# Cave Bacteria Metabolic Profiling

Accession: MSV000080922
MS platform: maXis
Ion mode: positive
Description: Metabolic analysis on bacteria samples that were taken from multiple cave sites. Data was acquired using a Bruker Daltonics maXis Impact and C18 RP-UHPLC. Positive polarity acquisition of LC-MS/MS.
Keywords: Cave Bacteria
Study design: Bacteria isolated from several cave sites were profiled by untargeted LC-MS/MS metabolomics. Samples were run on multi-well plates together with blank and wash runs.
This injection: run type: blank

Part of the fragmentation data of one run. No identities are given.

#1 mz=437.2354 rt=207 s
strong (>30%): 437.236
medium (5-30%): 132.832 182.995 194.854 216.186 250.945 268.146 273.150 304.790 325.303 336.819 341.839 346.804 360.813

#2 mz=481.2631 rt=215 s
strong (>30%): 481.261
medium (5-30%): 101.069 182.039 184.886 186.117 186.899 212.087 214.791 238.078 252.835 254.092 331.043 346.178 356.747

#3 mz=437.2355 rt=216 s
strong (>30%): 437.238
medium (5-30%): 95.089 111.077 129.104 172.104 173.100 184.889 186.139 196.066 223.105 240.079 243.126 252.143 308.902

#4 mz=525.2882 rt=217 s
strong (>30%): 525.288
medium (5-30%): 110.103 164.916 174.095 184.888 203.145 224.977 236.908 252.879 290.859 294.038 328.898 363.715 442.364

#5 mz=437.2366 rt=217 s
strong (>30%): 437.236
medium (5-30%): 170.003 172.095 181.096 184.885 205.022 214.840 252.124 331.267 366.259 367.184 378.271 435.277 435.356

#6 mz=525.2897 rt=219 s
strong (>30%): 525.289
medium (5-30%): 109.061 130.083 139.005 143.115 184.892 253.905 257.162 259.295 267.116 331.033 339.279 368.652 489.201

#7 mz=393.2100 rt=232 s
strong (>30%): 393.210
medium (5-30%): 135.927 149.027 169.003 197.086 200.846 215.847 223.096 274.897 298.119 311.067 311.170 329.043 329.193

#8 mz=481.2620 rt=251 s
strong (>30%): 481.264
medium (5-30%): 174.903 190.872 214.913 220.909 226.892 229.146 230.891 232.928 238.968 315.065 319.905 385.133 455.381

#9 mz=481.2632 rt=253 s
strong (>30%): 214.913 481.263
medium (5-30%): 129.100 140.920 158.925 172.098 174.901 230.891 245.966 250.942 308.144 322.191 322.363 443.050

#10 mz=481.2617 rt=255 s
strong (>30%): 481.261
medium (5-30%): 156.889 172.098 174.901 204.933 248.898 250.938 258.799 335.015 365.384 367.851 391.032 431.032 459.145

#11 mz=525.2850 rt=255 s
strong (>30%): 525.287
medium (5-30%): 128.898 156.890 206.882 214.915 232.927 295.188 330.107 331.216 390.904 415.322 432.387 443.171 461.335

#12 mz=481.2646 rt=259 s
strong (>30%): 481.261
medium (5-30%): 158.929 211.066 250.933 266.911 273.876 281.835 282.889 290.937 303.784 315.065 331.217 359.240 459.132

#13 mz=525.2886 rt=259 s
strong (>30%): 525.289
medium (5-30%): 129.105 154.115 214.919 232.930 234.972 247.900 250.939 282.883 283.064 295.199 315.162 397.967 459.124

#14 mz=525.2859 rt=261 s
strong (>30%): 525.290
medium (5-30%): 132.976 182.995 214.914 233.068 238.990 376.070 377.254 383.426 434.062 453.766 459.132 474.176 514.848

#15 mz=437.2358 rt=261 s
strong (>30%): 437.233
medium (5-30%): 94.858 129.100 201.030 214.916 221.008 233.879 248.895 309.202 333.808 339.380 347.188 392.237 425.757

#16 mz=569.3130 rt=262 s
strong (>30%): 569.311
medium (5-30%): 138.848 172.100 197.899 218.921 250.940 266.920 294.921 352.001 365.829 403.146 412.112 440.247 532.887

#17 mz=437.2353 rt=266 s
strong (>30%): 437.235
medium (5-30%): 110.071 172.095 173.098 245.867 248.900 256.932 293.970 315.074 327.158 347.397 356.323 365.146 418.916

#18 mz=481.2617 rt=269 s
strong (>30%): 481.260
medium (5-30%): 116.071 159.112 186.110 193.041 230.892 238.892 244.168 250.939 295.984 312.922 379.764 447.748 470.823

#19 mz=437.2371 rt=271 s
strong (>30%): 437.236
medium (5-30%): 136.077 142.992 172.094 186.999 248.907 286.765 341.964 343.819 350.141 359.029 363.764 365.187 391.730

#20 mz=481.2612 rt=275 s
strong (>30%): 481.261
medium (5-30%): 172.100 190.874 197.128 249.948 250.936 264.875 271.074 304.852 332.869 373.289 465.778 469.061 474.462

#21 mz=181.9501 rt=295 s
strong (>30%): 97.969 113.964
medium (5-30%): 100.934 111.967 114.968 120.027 128.939 131.975 137.962 141.962 150.917 151.956 159.969 163.020

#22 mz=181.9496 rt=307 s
strong (>30%): 97.968
medium (5-30%): 98.936 98.970 99.937 100.932 113.964 116.943 118.943 120.081 136.932 141.956 141.979 146.993 159.967

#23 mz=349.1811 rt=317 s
strong (>30%): 349.182
medium (5-30%): 147.054 165.042 166.095 173.137 205.139 207.103 241.024 255.926 267.074 285.092 290.876 301.857 329.091

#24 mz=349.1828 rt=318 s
strong (>30%): 349.184
medium (5-30%): 115.006 140.142 227.032 229.022 238.928 240.945 244.172 263.038 267.081 285.084 288.805 306.096 311.067

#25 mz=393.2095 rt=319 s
strong (>30%): 393.209
medium (5-30%): 130.087 173.068 195.135 197.128 205.048 259.904 272.926 307.144 327.157 329.095 330.174 347.193 371.198

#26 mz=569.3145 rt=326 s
strong (>30%): 569.314
weak (<5%): 172.097 254.112 280.039 308.032 320.065 323.030 338.949 350.951 351.047 360.941 468.936 487.171 530.948

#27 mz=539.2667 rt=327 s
strong (>30%): 539.267
medium (5-30%): 105.957 150.024 172.095 213.040 218.101 326.049 378.995 379.908 380.970 470.193 481.265 489.596 496.012

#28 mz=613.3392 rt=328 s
strong (>30%): 613.341
medium (5-30%): 129.103 160.024 175.064 176.089 211.143 214.124 283.108 300.181 332.926 385.843 395.678 419.383 481.018

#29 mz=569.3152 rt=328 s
strong (>30%): 569.314
medium (5-30%): 251.163 283.700 293.026 301.025 306.172 310.111 331.213 366.069 379.141 397.483 412.956 463.844 503.132

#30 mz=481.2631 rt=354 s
strong (>30%): 481.265
medium (5-30%): 102.059 169.101 205.074 211.148 214.913 225.072 303.122 306.040 306.096 314.887 315.190 327.221 415.007

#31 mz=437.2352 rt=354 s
strong (>30%): 437.234
medium (5-30%): 129.995 158.080 172.092 207.091 237.064 241.038 262.902 281.044 294.092 300.002 314.348 395.074 434.970

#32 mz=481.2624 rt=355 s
strong (>30%): 481.262
medium (5-30%): 171.082 172.095 175.028 200.950 226.114 243.123 254.104 290.047 317.131 320.967 332.256 382.240 415.866

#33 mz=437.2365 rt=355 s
strong (>30%): 437.237
medium (5-30%): 129.106 170.967 177.045 231.926 248.894 253.060 270.070 279.062 299.087 368.423 383.236 389.091 426.858

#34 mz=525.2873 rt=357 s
strong (>30%): 525.287
medium (5-30%): 120.079 158.970 172.097 236.067 251.117 285.135 290.089 379.126 386.078 396.874 406.330 416.486 453.957

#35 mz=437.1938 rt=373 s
strong (>30%): 437.194
medium (5-30%): 60.029 130.090 172.098 199.112 207.026 212.091 235.061 235.207 261.036 267.194 307.105 435.298 435.327

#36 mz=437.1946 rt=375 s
strong (>30%): 437.197
medium (5-30%): 145.101 159.045 165.088 177.077 212.086 233.163 238.088 241.091 249.112 295.123 325.146 435.211 435.269

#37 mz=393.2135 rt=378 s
strong (>30%): 393.210
medium (5-30%): 122.058 140.071 165.001 183.084 188.978 196.133 209.136 252.175 294.150 297.350 335.165 377.344 391.160

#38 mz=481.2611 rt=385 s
strong (>30%): 481.262
medium (5-30%): 107.042 164.932 166.091 171.116 172.100 216.923 259.046 262.130 281.185 287.203 312.149 338.200 355.198

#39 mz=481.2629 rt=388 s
strong (>30%): 481.262
medium (5-30%): 101.060 172.102 185.101 186.128 233.075 254.109 254.139 277.163 315.187 379.219 414.942 443.281 468.222

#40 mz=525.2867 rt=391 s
strong (>30%): 525.288
medium (5-30%): 128.957 181.008 210.899 240.091 254.099 277.126 301.239 320.891 419.347 437.993 442.812 481.062 499.969

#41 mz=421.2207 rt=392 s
strong (>30%): 421.220
medium (5-30%): 133.100 164.916 172.097 177.095 189.090 191.110 213.090 253.129 288.805 293.138 355.021 363.175 419.304

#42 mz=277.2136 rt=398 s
strong (>30%): 149.023
medium (5-30%): 121.028 150.027
weak (<5%): 167.035

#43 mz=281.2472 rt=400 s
strong (>30%): 149.023
medium (5-30%): 121.103 123.038 123.086 123.119 128.145 131.080 135.121 147.119 149.132 150.031 163.147 168.036 210.126

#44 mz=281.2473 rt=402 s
strong (>30%): 149.023
medium (5-30%): 121.031 122.034 138.030 139.115 149.135 150.026 150.090 157.061 170.996 173.095 212.093 214.872 223.150

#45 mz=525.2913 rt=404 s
strong (>30%): 525.287
medium (5-30%): 167.145 184.889 297.145 301.129 303.161 321.208 349.296 357.200 357.265 411.851 460.811 483.380 523.600

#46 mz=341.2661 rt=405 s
strong (>30%): 341.265
medium (5-30%): 95.089 109.098 161.135 163.079 201.125 206.123 211.179 227.141 277.242 283.888 284.301 295.290 297.145

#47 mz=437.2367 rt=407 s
strong (>30%): 437.235
medium (5-30%): 109.102 123.117 125.099 132.088 149.030 159.113 179.176 284.273 307.227 329.108 376.302 377.274 389.291

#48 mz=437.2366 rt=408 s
strong (>30%): 437.237
medium (5-30%): 87.042 101.059 115.070 134.060 147.119 155.005 184.890 235.109 235.231 344.147 369.317 403.360 435.317

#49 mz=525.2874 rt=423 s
strong (>30%): 184.890 525.288
medium (5-30%): 199.112 212.087 252.875 261.017 292.159 300.054 376.788 381.231 404.337 441.796 501.576 522.599

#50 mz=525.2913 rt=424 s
strong (>30%): 525.291
medium (5-30%): 148.980 184.889 185.887 190.900 200.128 250.216 252.874 271.742 277.252 329.054 386.309 440.102 523.606

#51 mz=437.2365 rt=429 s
strong (>30%): 437.234
medium (5-30%): 98.104 125.106 149.024 179.149 179.181 184.892 203.024 270.120 301.147 301.207 314.182 359.180 435.310

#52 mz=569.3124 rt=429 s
strong (>30%): 569.313
medium (5-30%): 137.095 184.890 196.010 282.831 284.863 331.145 331.329 373.946 390.803 430.753 511.292 558.096 567.388

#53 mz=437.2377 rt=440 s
strong (>30%): 437.237
medium (5-30%): 126.971 134.999 142.085 153.081 172.100 184.887 185.015 185.892 242.070 323.260 373.804 435.103 435.220

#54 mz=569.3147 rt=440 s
strong (>30%): 569.313
medium (5-30%): 108.990 158.965 162.904 172.095 226.953 284.818 296.792 313.045 325.203 330.877 366.735 434.088 567.303

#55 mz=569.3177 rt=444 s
strong (>30%): 569.316
medium (5-30%): 184.893 190.065 192.992 254.101 258.985 287.058 298.850 326.786 373.228 374.838 406.752 443.742 567.310

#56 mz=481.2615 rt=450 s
strong (>30%): 481.263
medium (5-30%): 134.997 143.975 184.894 186.106 249.141 254.099 288.914 293.129 296.227 301.965 333.802 427.828 434.797

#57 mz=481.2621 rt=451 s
strong (>30%): 481.262
medium (5-30%): 133.989 140.076 162.990 163.915 172.097 177.011 210.781 232.990 284.820 318.265 324.848 376.317 410.855

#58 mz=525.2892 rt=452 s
strong (>30%): 525.287
medium (5-30%): 112.079 130.088 167.083 202.996 243.948 247.853 329.252 364.800 367.009 367.809 371.233 386.183 523.363

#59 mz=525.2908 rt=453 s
strong (>30%): 525.287
medium (5-30%): 130.088 184.889 203.055 241.847 268.834 279.218 322.167 324.956 326.096 404.190 408.003 461.805 477.846

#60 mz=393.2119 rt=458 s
strong (>30%): 393.209
medium (5-30%): 95.016 120.985 149.026 182.069 184.892 198.997 203.109 222.008 230.141 234.114 243.030 327.005 332.231

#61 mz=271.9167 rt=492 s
strong (>30%): 156.890 174.898 192.911
medium (5-30%): 112.903 125.994 128.892 138.032 158.923 164.917 176.900 182.924 210.920 216.896 251.923

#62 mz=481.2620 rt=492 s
strong (>30%): 214.915 481.261
medium (5-30%): 174.900 190.872 210.919 220.886 230.890 232.927 246.856 248.901 331.211 350.936 353.794 459.140

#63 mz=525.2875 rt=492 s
strong (>30%): 525.289
medium (5-30%): 187.086 207.203 214.918 229.893 230.888 232.928 236.112 310.903 313.212 337.178 406.491 442.875 455.263

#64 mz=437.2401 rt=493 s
strong (>30%): 437.239
medium (5-30%): 156.888 186.923 188.918 192.911 208.955 214.920 232.929 248.963 266.906 312.156 364.019 384.911 402.318

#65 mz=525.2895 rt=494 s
strong (>30%): 525.289
medium (5-30%): 172.101 174.905 186.923 202.898 204.888 210.908 214.918 232.928 236.924 250.935 294.778 409.804 441.117

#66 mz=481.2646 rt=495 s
strong (>30%): 214.918 481.262
medium (5-30%): 192.909 211.945 230.894 232.926 248.904 250.934 272.933 313.203 350.862 357.126 379.827 396.985

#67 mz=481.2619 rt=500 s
strong (>30%): 481.262
medium (5-30%): 174.900 186.896 202.895 220.902 230.892 246.862 248.901 264.869 287.179 301.025 309.101 357.046 367.119

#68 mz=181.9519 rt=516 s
strong (>30%): 97.968 113.964 141.960
medium (5-30%): 100.933 103.051 114.970 116.967 118.942 120.908 126.917 128.970 137.069 147.042 160.905

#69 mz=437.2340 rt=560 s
strong (>30%): 437.233
medium (5-30%): 97.968 112.091 172.097 184.987 185.079 209.091 222.106 241.087 261.865 294.982 324.174 333.111 374.979

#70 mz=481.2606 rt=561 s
strong (>30%): 481.263
medium (5-30%): 91.897 124.089 154.061 183.151 217.118 267.109 283.877 362.180 372.014 376.860 414.970 418.712 455.042

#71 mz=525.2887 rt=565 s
strong (>30%): 525.290
weak (<5%): 122.888 147.003 166.075 172.102 183.108 249.304 316.858 436.772 442.444 458.909 484.543 509.527 521.214

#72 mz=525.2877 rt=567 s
strong (>30%): 525.289
medium (5-30%): 253.129
weak (<5%): 87.888 170.144 197.139 288.886 295.334 311.152 323.124 329.010 371.173 401.923 439.859 502.319

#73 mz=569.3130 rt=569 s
strong (>30%): 569.314
medium (5-30%): 133.056 192.936 197.132 308.961 341.989 384.182 397.048 401.879 438.131 470.306 470.513 503.161 528.861

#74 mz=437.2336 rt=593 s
strong (>30%): 437.236
medium (5-30%): 134.938 159.019 169.986 235.121 238.943 239.017 282.993 284.912 328.152 333.042 359.280 391.993 398.183

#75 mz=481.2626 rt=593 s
strong (>30%): 481.261
medium (5-30%): 131.971 172.094 174.922 188.063 254.099 267.147 282.990 299.996 307.815 330.872 392.213 397.142 479.218

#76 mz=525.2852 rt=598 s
strong (>30%): 525.287
medium (5-30%): 128.959 149.030 172.092 237.192 283.024 287.020 288.109 311.169 319.048 337.983 355.017 438.118 515.114

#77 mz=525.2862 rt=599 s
strong (>30%): 525.287
medium (5-30%): 110.084 158.056 185.163 217.118 240.079 277.834 303.091 306.986 323.148 348.111 357.242 468.006 469.250

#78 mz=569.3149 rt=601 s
strong (>30%): 569.316
medium (5-30%): 130.081 167.083 186.108 197.980 279.088 329.168 363.369 378.993 398.256 415.865 415.946 442.665 448.952

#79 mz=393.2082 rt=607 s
strong (>30%): 393.206
medium (5-30%): 74.046 118.066 130.085 161.096 178.043 209.095 237.146 250.098 253.185 307.132 327.165 330.948 331.147

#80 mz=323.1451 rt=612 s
strong (>30%): 323.144
medium (5-30%): 48.922 114.067 133.963 158.075 193.076 227.871 245.193 247.799 251.125 252.135 260.008 267.156 279.024

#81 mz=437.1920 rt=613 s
strong (>30%): 437.193
medium (5-30%): 94.062 97.064 127.098 144.067 169.049 174.016 177.052 235.224 247.033 281.137 297.054 328.256 390.239

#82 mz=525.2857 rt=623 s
strong (>30%): 525.290
medium (5-30%): 190.014 196.104 219.109 240.026 240.078 249.110 302.134 323.162 345.228 349.180 365.239 434.381 523.273

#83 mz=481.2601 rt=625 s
strong (>30%): 481.261
medium (5-30%): 172.101 173.104 194.077 208.926 212.087 254.091 301.141 337.150 348.931 362.388 394.658 462.116 479.257

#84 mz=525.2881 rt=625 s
strong (>30%): 525.286
medium (5-30%): 156.053 172.097 184.053 184.885 240.086 249.106 254.096 259.125 275.120 320.851 324.149 331.205 337.238

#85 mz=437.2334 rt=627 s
strong (>30%): 437.235
medium (5-30%): 110.922 121.064 140.987 147.039 164.929 167.085 185.012 212.090 217.013 316.118 317.203 318.885 433.420

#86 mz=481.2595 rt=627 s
strong (>30%): 481.261
medium (5-30%): 116.990 133.120 172.096 184.887 211.145 222.915 254.096 260.006 269.041 322.905 343.226 357.185 460.493

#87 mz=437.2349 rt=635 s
strong (>30%): 437.235
medium (5-30%): 109.063 109.104 142.996 238.065 294.149 301.178 339.164 340.931 353.262 367.221 383.215 389.259 420.246

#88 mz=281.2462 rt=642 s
strong (>30%): 149.023
medium (5-30%): 91.056 95.083 105.068 121.027 123.112 135.121 149.132 150.028 151.109 170.066 185.155 191.184 279.111

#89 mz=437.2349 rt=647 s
strong (>30%): 437.238
medium (5-30%): 97.102 155.101 166.107 175.151 199.080 225.737 280.108 291.266 333.042 385.339 393.285 404.356 421.367

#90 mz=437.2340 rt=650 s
strong (>30%): 437.237
medium (5-30%): 109.100 124.120 161.097 184.885 185.891 186.111 193.082 201.153 248.097 258.054 267.108 269.094 389.341

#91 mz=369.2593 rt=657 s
strong (>30%): 369.260
medium (5-30%): 135.116 148.123 165.095 167.147 169.085 188.126 191.086 205.082 291.083 297.181 324.329 327.231 332.353
